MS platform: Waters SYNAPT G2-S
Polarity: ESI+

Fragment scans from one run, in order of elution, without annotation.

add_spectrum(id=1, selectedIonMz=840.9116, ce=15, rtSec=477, ms2=[(838.334,50),(834.803,39),(831.487,43),(831.257,56),(826.828,63),(825.422,78),(824.491,43),(820.172,46),(817.946,49),(817.841,41),(817.336,45),(817.313,47),(815.716,50),(813.857,46),(808.850,100),(807.443,50),(774.520,43),(772.982,49),(749.645,53),(734.452,71),(685.442,44),(684.049,58),(136.076,48),(120.080,82),(110.071,46),(86.097,56),(84.081,63),(70.065,62)])

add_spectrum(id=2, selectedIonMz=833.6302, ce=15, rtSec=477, ms2=[(831.242,42),(830.275,42),(830.010,44),(827.663,42),(815.821,50),(814.724,84),(806.944,48),(792.684,58),(786.672,52),(785.330,66),(783.290,56),(776.297,69),(770.714,47),(769.254,45),(766.609,49),(761.383,44),(745.952,49),(731.170,56),(718.357,41),(686.169,57),(644.857,41),(159.090,47),(136.077,56),(129.102,67),(120.081,100),(86.097,84),(84.081,69),(84.044,42)])

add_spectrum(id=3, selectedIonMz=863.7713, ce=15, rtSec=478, ms2=[(860.659,49),(859.733,46),(858.555,32),(854.391,62),(854.328,33),(854.216,36),(853.523,32),(851.149,32),(850.391,37),(847.092,100),(837.852,69),(837.545,35),(836.730,32),(828.257,42),(826.215,34),(824.553,71),(815.307,44),(808.281,31),(796.350,67),(795.980,34),(769.437,38),(701.073,35),(695.584,84),(681.858,36),(136.075,52),(129.101,53),(120.081,50),(86.096,33)])

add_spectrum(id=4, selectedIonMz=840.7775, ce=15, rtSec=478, ms2=[(838.428,42),(835.968,42),(833.383,42),(830.508,100),(823.096,48),(816.415,40),(813.587,55),(811.419,45),(809.709,76),(807.087,41),(807.041,50),(797.035,47),(789.381,88),(788.506,87),(787.794,53),(780.285,78),(775.098,89),(762.463,96),(748.957,44),(700.720,39),(682.138,38),(136.074,66),(131.064,43),(129.102,94),(120.081,73),(106.963,42),(84.081,49),(71.994,48)])

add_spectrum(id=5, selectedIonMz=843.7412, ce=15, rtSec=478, ms2=[(843.748,68),(842.151,38),(841.510,55),(841.006,46),(839.216,34),(835.702,39),(834.081,34),(833.729,100),(826.444,38),(826.180,36),(821.049,51),(818.913,44),(817.677,35),(800.135,61),(797.998,44),(786.909,67),(783.925,87),(778.085,37),(777.509,38),(765.620,39),(746.718,42),(739.038,48),(738.536,50),(155.080,79),(136.076,37),(129.102,40),(120.081,52),(86.097,65)])

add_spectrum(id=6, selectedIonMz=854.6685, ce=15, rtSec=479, ms2=[(852.602,64),(851.927,84),(847.047,81),(844.645,72),(843.204,53),(840.363,46),(837.477,100),(830.632,46),(823.192,67),(821.262,48),(820.373,49),(819.447,45),(797.197,56),(791.112,43),(784.013,57),(771.294,43),(767.787,54),(755.118,46),(748.042,47),(720.738,43),(714.368,45),(697.278,80),(667.341,45),(136.074,66),(129.101,67),(120.082,68),(86.096,48),(84.081,68)])

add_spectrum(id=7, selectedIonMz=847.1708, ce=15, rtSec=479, ms2=[(845.331,80),(841.901,48),(841.218,58),(840.325,41),(840.282,81),(831.220,74),(829.700,42),(826.223,100),(822.368,45),(821.546,74),(820.041,45),(818.196,41),(816.267,38),(815.763,53),(807.985,39),(804.746,62),(800.628,63),(784.148,43),(766.160,51),(763.673,49),(746.028,43),(723.408,46),(664.773,77),(129.102,84),(120.081,89),(110.071,45),(86.096,58),(84.081,69)])

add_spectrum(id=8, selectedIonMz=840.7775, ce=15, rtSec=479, ms2=[(838.805,45),(838.203,75),(831.273,62),(829.143,63),(827.792,44),(825.208,42),(824.989,49),(816.387,40),(814.021,37),(792.428,48),(789.715,48),(781.054,44),(770.457,43),(762.083,51),(761.003,45),(760.394,36),(752.222,44),(704.577,49),(702.315,38),(695.089,42),(693.350,39),(687.073,48),(631.404,40),(136.075,77),(129.102,100),(120.080,93),(86.097,39),(84.080,62)])

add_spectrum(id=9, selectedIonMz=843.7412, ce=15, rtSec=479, ms2=[(839.699,38),(837.964,38),(835.669,42),(835.295,64),(830.779,71),(830.092,35),(826.758,66),(824.899,40),(822.829,64),(822.007,37),(809.886,83),(802.617,43),(794.424,35),(792.869,64),(792.561,42),(778.076,40),(763.928,52),(762.460,41),(759.611,58),(705.490,81),(701.112,44),(664.321,39),(633.787,35),(136.076,38),(129.102,100),(120.081,58),(86.097,55),(84.081,83)])

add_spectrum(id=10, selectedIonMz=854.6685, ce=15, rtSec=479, ms2=[(852.889,60),(851.017,38),(850.148,50),(849.993,53),(848.429,72),(847.824,58),(847.632,60),(844.391,42),(819.302,100),(808.308,37),(805.802,78),(802.796,47),(801.477,45),(788.592,58),(788.430,58),(758.307,48),(746.402,42),(745.771,45),(728.141,42),(722.888,75),(705.762,39),(159.092,39),(136.076,65),(129.102,62),(120.081,44),(86.097,45),(84.080,40),(70.065,37)])

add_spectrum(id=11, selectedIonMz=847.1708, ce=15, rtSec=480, ms2=[(844.867,65),(844.780,53),(843.927,48),(841.661,39),(835.578,65),(829.418,50),(821.431,65),(819.995,54),(812.861,49),(808.749,58),(807.238,74),(806.401,38),(800.725,48),(798.985,46),(792.771,59),(788.544,70),(781.506,61),(774.548,40),(765.620,40),(710.253,36),(708.697,45),(516.294,44),(500.829,61),(136.076,38),(129.101,87),(120.080,100),(86.096,57),(84.081,73)])

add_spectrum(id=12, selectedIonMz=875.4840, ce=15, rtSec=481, ms2=[(872.942,100),(871.351,35),(864.399,39),(862.318,54),(859.791,48),(858.785,37),(854.669,54),(853.752,61),(847.654,34),(842.990,37),(841.243,34),(840.864,57),(836.325,33),(818.437,38),(806.306,40),(805.790,43),(805.165,61),(768.107,46),(756.827,90),(747.831,37),(605.590,36),(177.874,58),(136.076,44),(129.101,41),(120.080,40),(86.096,55),(84.080,39),(70.065,43)])

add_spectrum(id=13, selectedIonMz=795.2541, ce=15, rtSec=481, ms2=[(793.693,36),(791.220,33),(788.611,32),(786.308,38),(781.900,48),(781.859,33),(778.222,45),(767.038,63),(766.305,37),(765.949,33),(756.482,35),(755.722,64),(754.077,31),(749.154,62),(736.369,54),(717.421,33),(705.508,37),(699.130,31),(685.362,30),(226.117,49),(136.076,74),(129.103,100),(120.081,74),(110.071,38),(86.096,62),(84.081,81),(84.044,35),(70.065,45)])

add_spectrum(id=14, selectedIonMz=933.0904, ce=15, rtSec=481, ms2=[(931.478,100),(931.032,52),(928.694,27),(925.692,31),(925.658,29),(923.571,30),(922.122,55),(922.002,33),(913.835,36),(911.837,58),(907.021,41),(905.779,30),(904.408,35),(894.322,32),(884.317,28),(883.500,38),(881.992,30),(871.201,29),(869.708,41),(861.247,38),(857.512,34),(851.091,42),(810.688,49),(800.412,37),(763.151,30),(726.154,37),(136.075,29),(129.102,31)])

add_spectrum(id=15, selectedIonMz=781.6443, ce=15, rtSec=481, ms2=[(779.414,44),(776.282,58),(775.077,53),(772.601,43),(767.998,100),(765.776,39),(764.711,37),(763.550,36),(757.418,33),(752.280,48),(751.987,34),(747.792,40),(744.275,34),(742.433,57),(726.192,56),(723.361,44),(717.673,37),(710.063,60),(709.424,38),(681.191,38),(636.448,35),(159.091,45),(136.075,60),(129.103,47),(120.081,75),(110.071,41),(86.096,48),(84.080,60)])

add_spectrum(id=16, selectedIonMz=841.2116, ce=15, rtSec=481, ms2=[(839.676,66),(839.493,64),(839.312,41),(837.857,37),(835.807,33),(834.896,40),(833.403,53),(831.977,32),(824.795,46),(824.493,45),(816.763,36),(813.610,70),(813.576,37),(812.692,62),(790.256,70),(747.177,34),(744.377,32),(740.832,40),(731.964,61),(717.926,52),(676.521,43),(136.075,81),(129.103,100),(120.080,92),(110.071,61),(86.096,48),(84.082,70),(70.064,43)])

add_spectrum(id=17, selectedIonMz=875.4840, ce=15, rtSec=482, ms2=[(873.130,49),(872.140,50),(871.779,52),(860.884,43),(860.351,100),(859.778,45),(856.590,41),(856.176,74),(854.941,63),(849.373,46),(844.083,54),(836.251,63),(833.525,66),(828.000,46),(816.040,47),(814.087,67),(813.651,83),(802.045,88),(781.092,72),(772.036,58),(758.339,48),(730.034,42),(713.673,41),(159.092,55),(129.102,93),(120.081,64),(86.096,73),(84.044,54)])

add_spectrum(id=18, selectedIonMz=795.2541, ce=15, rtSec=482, ms2=[(793.744,82),(793.509,44),(792.701,43),(790.275,39),(788.440,64),(775.445,41),(770.728,54),(770.387,46),(755.380,45),(753.675,43),(752.424,59),(750.765,60),(731.620,47),(717.432,46),(716.995,53),(710.839,41),(709.857,45),(695.642,43),(694.347,43),(680.243,42),(648.343,49),(631.411,52),(136.075,81),(129.102,100),(120.081,93),(110.071,69),(86.096,67),(84.080,60)])

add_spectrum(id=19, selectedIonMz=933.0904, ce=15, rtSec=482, ms2=[(933.080,52),(929.486,85),(928.812,35),(928.795,36),(926.184,61),(925.597,37),(925.501,36),(916.210,43),(904.580,34),(902.951,66),(900.319,100),(896.389,49),(883.480,36),(870.731,38),(854.463,39),(854.391,54),(853.520,98),(849.573,43),(845.936,37),(839.900,56),(839.525,43),(829.251,35),(825.834,37),(821.451,44),(818.661,55),(720.666,44),(120.080,56),(86.096,43)])

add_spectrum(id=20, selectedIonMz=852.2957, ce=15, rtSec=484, ms2=[(848.912,57),(843.227,72),(842.777,90),(838.553,73),(834.885,58),(834.085,100),(833.072,84),(827.690,77),(816.784,48),(804.587,75),(804.549,78),(804.106,61),(802.345,73),(797.703,66),(790.976,77),(781.616,46),(764.746,53),(747.841,45),(721.774,52),(148.049,64),(129.101,62),(93.942,45),(87.925,52),(86.093,55),(71.084,70),(70.093,71),(62.041,45),(59.022,80)])

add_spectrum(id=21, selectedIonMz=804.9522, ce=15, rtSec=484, ms2=[(803.267,40),(800.711,63),(800.092,56),(799.659,42),(795.243,56),(793.602,38),(789.098,62),(788.557,66),(784.921,49),(784.428,98),(781.747,76),(780.991,97),(777.209,43),(769.740,44),(768.894,39),(766.671,66),(766.385,61),(752.834,41),(733.526,82),(728.421,41),(718.039,44),(699.310,38),(668.457,52),(136.075,100),(129.103,40),(120.080,71),(86.097,68),(84.081,74)])

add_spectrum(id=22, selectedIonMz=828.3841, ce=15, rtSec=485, ms2=[(824.879,47),(824.694,40),(821.264,50),(820.114,37),(817.174,34),(816.627,41),(813.585,100),(808.487,66),(806.398,33),(793.108,56),(792.940,55),(785.847,36),(781.812,42),(780.829,31),(774.483,46),(772.615,38),(728.830,54),(723.789,44),(716.320,40),(697.499,42),(687.983,65),(146.169,36),(136.075,51),(129.102,49),(120.080,65),(86.096,59),(84.080,63),(70.066,33)])

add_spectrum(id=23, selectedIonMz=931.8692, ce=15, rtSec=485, ms2=[(930.279,40),(929.419,44),(925.532,47),(924.025,69),(921.734,50),(917.606,49),(911.272,35),(896.577,51),(885.917,35),(880.628,100),(871.895,36),(858.949,44),(850.972,35),(832.827,61),(816.965,56),(815.104,88),(802.797,43),(802.425,59),(800.318,36),(799.636,39),(795.128,45),(789.439,37),(774.323,49),(774.264,36),(170.839,40),(129.102,35),(120.081,43),(84.080,35)])

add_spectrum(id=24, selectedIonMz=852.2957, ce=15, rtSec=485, ms2=[(852.296,48),(850.150,58),(850.135,55),(845.979,44),(845.391,50),(844.338,57),(843.355,55),(838.368,47),(829.123,55),(826.826,81),(823.957,50),(822.736,49),(812.913,52),(807.403,44),(800.488,43),(793.145,55),(787.555,75),(784.569,75),(783.714,60),(779.785,68),(772.083,66),(698.406,63),(686.701,54),(136.075,81),(129.102,100),(120.080,83),(84.081,62),(70.065,66)])

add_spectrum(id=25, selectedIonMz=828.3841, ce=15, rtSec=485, ms2=[(826.881,52),(826.249,56),(826.040,62),(822.969,42),(808.814,50),(799.412,78),(794.764,49),(792.181,51),(785.507,41),(761.525,46),(760.919,55),(758.973,44),(757.215,57),(755.594,61),(750.890,46),(742.630,47),(740.802,41),(737.390,45),(726.912,55),(723.391,45),(723.344,42),(722.529,42),(717.185,55),(136.075,63),(129.102,100),(120.081,61),(86.096,72),(84.081,60)])

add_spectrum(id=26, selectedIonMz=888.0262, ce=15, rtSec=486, ms2=[(886.444,39),(884.947,46),(884.735,53),(883.896,71),(881.783,100),(880.900,45),(880.188,59),(879.977,38),(878.795,58),(874.957,37),(870.472,38),(856.375,80),(853.328,36),(842.182,40),(839.795,51),(825.801,53),(814.414,37),(807.888,42),(797.462,39),(797.007,47),(787.022,35),(740.687,35),(717.849,40),(706.655,46),(159.090,51),(129.102,46),(120.080,65),(84.081,45)])

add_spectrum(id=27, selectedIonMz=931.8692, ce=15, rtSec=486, ms2=[(929.030,46),(928.932,100),(928.056,41),(927.570,39),(924.694,99),(922.900,56),(918.205,46),(916.954,45),(912.697,46),(907.251,40),(900.249,47),(896.621,51),(889.264,48),(887.128,42),(877.699,47),(874.078,53),(871.712,59),(870.018,42),(861.061,45),(857.205,38),(835.984,44),(829.725,66),(808.075,46),(788.060,45),(630.378,49),(136.075,40),(120.081,38),(84.081,41)])

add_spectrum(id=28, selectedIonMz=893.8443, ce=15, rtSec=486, ms2=[(881.175,70),(878.519,45),(877.231,37),(875.125,63),(874.399,59),(859.150,59),(849.254,100),(838.034,61),(823.581,48),(822.033,53),(820.241,51),(792.055,51),(786.862,69),(785.409,41),(772.199,48),(769.223,53),(766.989,61),(758.924,61),(750.944,74),(750.758,51),(688.677,39),(261.895,70),(129.102,52),(127.957,41),(120.080,52),(83.911,42),(74.976,61),(51.009,42)])

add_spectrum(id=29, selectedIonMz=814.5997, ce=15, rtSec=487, ms2=[(810.974,60),(803.632,45),(794.783,45),(793.013,34),(784.028,44),(771.509,33),(771.266,31),(770.784,53),(769.697,38),(763.912,41),(760.849,32),(758.950,52),(746.045,32),(745.225,33),(745.014,43),(743.123,73),(734.575,43),(731.710,67),(704.975,38),(670.896,100),(354.017,47),(136.076,39),(129.101,54),(120.081,92),(110.070,46),(103.940,47),(86.097,69),(84.081,42)])

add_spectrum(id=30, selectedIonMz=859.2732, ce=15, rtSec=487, ms2=[(857.673,39),(855.684,100),(852.457,44),(852.266,56),(845.833,45),(840.597,44),(838.363,51),(837.324,44),(827.631,70),(825.325,56),(820.722,46),(808.205,84),(787.788,38),(780.481,63),(773.419,43),(760.937,39),(760.084,44),(752.389,57),(752.063,51),(740.065,48),(729.207,38),(669.210,64),(668.186,54),(136.075,69),(129.102,47),(120.081,48),(86.096,41),(70.066,58)])

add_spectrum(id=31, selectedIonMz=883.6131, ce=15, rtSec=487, ms2=[(882.080,74),(881.025,41),(878.837,51),(876.394,44),(872.995,93),(871.846,45),(867.525,43),(865.910,68),(861.421,74),(859.315,36),(856.757,38),(854.841,48),(840.740,71),(836.794,61),(832.953,38),(832.831,100),(826.922,38),(824.723,39),(824.174,43),(810.120,69),(793.286,38),(792.746,37),(772.995,47),(745.050,48),(159.092,40),(136.075,46),(129.103,39),(86.096,53)])

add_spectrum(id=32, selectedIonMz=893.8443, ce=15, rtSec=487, ms2=[(892.180,33),(891.606,31),(891.161,71),(890.772,36),(889.170,38),(885.610,30),(884.892,33),(883.806,30),(880.774,34),(876.448,31),(856.053,42),(855.886,41),(855.613,29),(850.471,58),(835.365,41),(835.168,29),(820.294,100),(818.199,29),(799.808,38),(799.326,31),(759.015,30),(671.965,35),(142.008,40),(136.076,37),(129.102,35),(120.080,56),(86.097,53),(84.080,37)])

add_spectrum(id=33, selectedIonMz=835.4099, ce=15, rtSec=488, ms2=[(833.519,91),(830.923,42),(821.193,61),(819.293,100),(817.907,56),(810.560,75),(808.099,45),(791.476,45),(788.537,43),(784.539,64),(783.597,49),(780.187,46),(778.103,56),(777.554,57),(773.865,53),(763.379,43),(756.458,51),(755.189,43),(746.096,46),(741.366,58),(726.382,42),(721.243,98),(136.076,50),(129.102,90),(120.081,89),(110.072,53),(86.096,72),(84.081,45)])

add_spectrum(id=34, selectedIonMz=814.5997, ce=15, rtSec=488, ms2=[(812.414,75),(811.938,52),(811.052,43),(810.963,76),(803.982,35),(800.745,38),(799.289,44),(798.826,36),(798.209,37),(791.922,38),(788.162,46),(784.889,46),(763.347,46),(763.150,46),(759.361,52),(746.904,58),(708.929,38),(701.910,37),(683.235,43),(682.647,40),(679.358,41),(159.093,36),(136.074,56),(129.103,73),(120.080,71),(110.071,42),(84.080,100),(70.064,41)])

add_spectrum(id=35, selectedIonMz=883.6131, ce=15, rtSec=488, ms2=[(880.700,50),(880.059,31),(878.791,37),(878.198,32),(877.180,56),(871.388,58),(864.584,48),(863.442,34),(861.284,46),(858.531,35),(851.436,33),(845.367,63),(845.078,35),(844.441,33),(839.210,52),(819.682,39),(803.697,34),(790.999,100),(785.582,42),(775.126,36),(773.960,44),(715.073,33),(702.553,31),(136.075,37),(129.103,46),(127.876,79),(120.081,43),(86.097,63)])

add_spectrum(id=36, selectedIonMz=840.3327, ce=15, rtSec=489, ms2=[(837.486,100),(831.907,45),(828.017,51),(804.616,73),(798.079,44),(761.939,67),(757.879,43),(752.445,84),(743.197,42),(742.564,86),(740.377,52),(740.037,64),(733.430,98),(703.690,55),(136.076,55),(132.999,43),(129.102,83),(120.081,75),(112.997,54),(110.118,55),(104.003,72),(100.858,75),(74.888,58),(62.001,67),(61.037,45),(60.978,51),(52.050,64),(51.022,47)])

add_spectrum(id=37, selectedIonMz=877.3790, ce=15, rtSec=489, ms2=[(875.566,82),(875.530,58),(872.107,51),(862.451,38),(861.987,41),(855.055,37),(849.453,37),(849.231,89),(848.276,37),(841.427,54),(827.539,38),(819.375,47),(814.349,88),(804.041,40),(800.136,68),(785.403,52),(784.678,37),(769.573,100),(765.792,39),(721.836,41),(719.923,65),(679.021,59),(159.091,42),(136.076,55),(129.102,45),(120.080,74),(86.096,48),(70.065,40)])

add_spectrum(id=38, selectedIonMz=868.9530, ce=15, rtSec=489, ms2=[(865.319,71),(864.060,60),(861.728,46),(858.770,81),(858.093,49),(857.300,74),(855.686,46),(854.001,85),(834.115,61),(833.011,83),(832.896,83),(830.174,45),(818.866,61),(811.912,64),(810.218,69),(799.549,69),(784.503,67),(774.931,90),(762.391,71),(753.296,58),(740.748,96),(729.457,46),(725.299,61),(647.078,78),(136.077,66),(129.103,77),(120.080,95),(86.097,100)])

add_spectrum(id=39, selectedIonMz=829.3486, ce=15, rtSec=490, ms2=[(827.212,49),(825.539,100),(824.787,73),(823.016,46),(822.033,50),(821.876,56),(816.761,90),(810.177,50),(809.897,42),(800.770,57),(799.189,42),(798.364,52),(795.986,46),(794.410,49),(786.165,63),(784.697,52),(783.143,74),(770.450,74),(763.332,80),(760.238,77),(700.916,48),(698.366,42),(689.355,43),(503.005,44),(136.074,87),(120.081,73),(86.096,55),(84.080,63)])

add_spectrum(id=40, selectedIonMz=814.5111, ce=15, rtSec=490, ms2=[(812.267,86),(810.290,59),(807.176,56),(803.082,70),(798.362,82),(788.749,78),(787.371,54),(786.003,92),(782.256,54),(753.384,96),(742.935,61),(739.416,65),(735.814,66),(706.204,52),(702.288,55),(696.712,52),(696.057,57),(646.293,99),(322.308,96),(201.122,59),(159.091,52),(136.075,88),(135.854,94),(129.102,88),(120.081,100),(110.071,75),(86.097,54),(84.080,85)])

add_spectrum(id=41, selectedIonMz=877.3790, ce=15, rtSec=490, ms2=[(875.707,54),(875.224,100),(875.133,57),(874.716,47),(874.691,36),(872.128,87),(867.179,39),(850.805,56),(850.145,44),(848.231,54),(846.936,56),(843.042,79),(838.299,37),(829.610,41),(828.808,46),(809.941,36),(802.831,42),(799.975,38),(791.257,56),(786.620,37),(774.585,51),(764.203,59),(753.645,40),(136.076,37),(129.101,64),(120.081,75),(86.096,66),(84.081,72)])

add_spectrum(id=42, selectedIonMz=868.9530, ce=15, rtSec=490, ms2=[(867.111,68),(864.262,37),(863.289,50),(845.639,76),(838.825,77),(837.843,36),(834.203,100),(832.888,44),(832.805,41),(830.407,58),(830.111,48),(828.387,39),(819.331,47),(817.965,43),(815.428,67),(810.926,56),(804.078,44),(794.273,45),(785.798,36),(784.484,40),(761.318,35),(752.119,39),(697.494,37),(136.075,58),(129.102,77),(120.080,52),(86.097,51),(84.080,43)])

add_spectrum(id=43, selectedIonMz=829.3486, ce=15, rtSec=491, ms2=[(826.336,58),(810.449,48),(805.852,44),(805.727,53),(804.427,40),(803.260,71),(803.201,42),(799.420,33),(786.926,36),(785.158,38),(766.508,35),(759.623,43),(750.837,36),(744.507,36),(742.334,47),(738.256,50),(729.823,34),(724.970,37),(700.123,50),(638.460,35),(238.757,60),(136.076,50),(129.102,100),(120.082,74),(110.071,53),(86.096,35),(84.080,63),(70.065,51)])

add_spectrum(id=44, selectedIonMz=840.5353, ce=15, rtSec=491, ms2=[(835.358,60),(833.783,47),(830.149,49),(828.434,57),(822.525,41),(805.908,48),(781.696,35),(777.279,47),(773.676,52),(766.117,36),(763.632,64),(736.269,67),(735.950,38),(706.940,47),(653.772,41),(369.051,46),(342.149,65),(215.275,64),(149.099,84),(136.076,42),(129.102,67),(120.079,38),(107.039,44),(86.955,39),(86.096,82),(84.080,57),(68.896,53),(54.053,100)])

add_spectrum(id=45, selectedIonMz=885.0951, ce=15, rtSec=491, ms2=[(881.122,66),(877.147,47),(876.991,65),(875.134,44),(874.300,77),(871.831,51),(870.293,50),(862.423,64),(858.117,45),(856.277,41),(841.563,72),(841.159,43),(803.899,62),(799.600,46),(795.362,52),(788.236,47),(779.922,77),(773.061,53),(766.027,72),(757.799,41),(753.709,62),(739.126,52),(148.958,83),(136.075,42),(129.101,70),(120.081,100),(86.095,47),(84.081,40)])

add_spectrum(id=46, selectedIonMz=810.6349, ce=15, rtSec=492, ms2=[(809.053,74),(808.908,42),(808.640,56),(805.534,42),(803.925,60),(803.582,39),(802.429,39),(787.800,39),(783.548,39),(777.608,60),(768.942,48),(764.292,42),(762.910,54),(759.123,42),(753.794,50),(729.617,70),(727.149,44),(692.903,66),(682.799,52),(682.219,54),(136.076,81),(129.103,100),(129.099,40),(120.080,73),(110.071,54),(86.096,71),(84.082,46),(70.064,69)])

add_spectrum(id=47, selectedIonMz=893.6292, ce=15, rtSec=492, ms2=[(891.775,61),(890.554,100),(890.515,41),(888.394,48),(886.443,48),(886.051,58),(885.479,51),(883.180,72),(882.736,48),(882.142,51),(880.402,62),(875.381,58),(874.531,62),(864.043,48),(858.052,46),(856.686,41),(849.899,60),(811.564,67),(810.213,57),(809.728,47),(787.119,50),(225.131,50),(208.250,54),(136.076,44),(129.102,75),(120.080,50),(86.096,43),(84.080,48)])

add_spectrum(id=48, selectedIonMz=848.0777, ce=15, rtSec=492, ms2=[(844.399,52),(839.628,63),(839.195,48),(839.112,44),(835.980,60),(835.384,33),(826.911,100),(822.333,50),(820.559,41),(817.083,35),(816.523,68),(815.609,49),(811.047,34),(798.313,68),(789.622,37),(770.412,33),(755.851,42),(751.361,47),(750.111,35),(748.914,41),(731.841,71),(730.706,59),(690.291,38),(166.922,34),(136.075,50),(129.102,63),(120.080,87),(86.096,62)])

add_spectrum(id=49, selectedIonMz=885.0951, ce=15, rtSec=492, ms2=[(878.485,47),(876.840,52),(876.024,43),(875.210,72),(869.579,70),(865.798,67),(865.676,51),(865.326,44),(855.906,39),(855.829,47),(855.505,56),(849.815,51),(847.092,73),(831.946,72),(831.068,65),(830.325,41),(793.370,64),(790.464,38),(785.729,39),(785.224,74),(778.187,81),(745.310,55),(716.781,67),(652.531,100),(136.075,45),(129.102,61),(120.080,57),(86.096,91)])

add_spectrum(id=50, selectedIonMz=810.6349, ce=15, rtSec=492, ms2=[(808.796,54),(807.642,74),(806.999,35),(792.397,49),(792.118,89),(791.688,35),(788.013,48),(786.299,36),(760.653,35),(758.950,70),(752.358,68),(752.043,37),(747.741,49),(723.781,55),(715.149,100),(710.460,38),(710.372,37),(694.674,35),(689.287,41),(650.088,44),(648.335,56),(136.075,61),(129.101,49),(120.081,67),(110.071,47),(86.097,61),(84.080,42),(84.045,35)])

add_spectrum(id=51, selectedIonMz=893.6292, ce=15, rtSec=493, ms2=[(891.712,68),(891.122,63),(886.355,61),(886.339,57),(886.294,68),(882.369,54),(882.186,59),(882.101,64),(879.951,54),(879.898,52),(875.009,87),(853.531,53),(853.072,63),(849.861,63),(824.995,53),(824.490,57),(822.497,53),(808.629,62),(805.053,64),(784.424,51),(745.637,60),(735.719,79),(700.024,78),(136.075,57),(129.101,100),(120.080,92),(86.096,76),(84.080,90)])
